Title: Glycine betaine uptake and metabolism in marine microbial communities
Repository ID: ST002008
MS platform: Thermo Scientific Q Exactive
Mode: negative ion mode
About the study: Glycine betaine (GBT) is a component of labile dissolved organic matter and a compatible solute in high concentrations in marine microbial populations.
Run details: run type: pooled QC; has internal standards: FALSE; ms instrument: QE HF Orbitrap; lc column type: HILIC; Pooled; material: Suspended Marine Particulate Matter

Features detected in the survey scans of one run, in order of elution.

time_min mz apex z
18.61 124.051 5.7e5 -
18.61 107.043 5.6e5 -
18.61 97.039 4.2e5 -
18.61 111.055 4.0e5 -
18.61 125.034 4.0e5 -
18.61 69.008 3.6e5 -
18.61 146.035 3.2e5 -
18.61 111.019 3.0e5 -
18.61 96.055 2.6e5 -
18.61 84.008 2.2e5 -
18.61 96.008 2.1e5 -
18.61 140.045 2.1e5 -
18.61 117.019 1.9e5 -
18.61 138.030 1.6e5 -
18.61 188.057 1.5e5 -
18.61 100.003 1.2e5 -
18.62 95.024 4.9e5 -
18.62 93.008 4.3e5 -
18.62 99.019 4.2e5 -
18.62 76.987 3.4e5 -
18.62 76.003 3.0e5 -
18.62 113.034 2.3e5 -
18.62 227.905 2.1e5 -
18.62 100.039 1.9e5 -
18.62 73.016 1.2e5 -
18.64 174.078 1.3e5 -
18.65 210.078 2.2e5 -
18.65 191.093 1.5e5 -
18.65 165.018 1.1e5 -
18.68 60.957 3.2e5 -
18.68 253.902 2.2e5 -
18.70 94.979 8.3e5 -
18.70 115.039 1.6e5 -
18.72 140.965 3.5e5 -
18.72 256.946 1.0e5 -
18.75 101.023 1.7e5 -
18.76 87.008 2.8e5 -
18.76 112.998 1.5e5 -
18.76 286.889 1.4e5 -
18.76 244.903 1.1e5 -
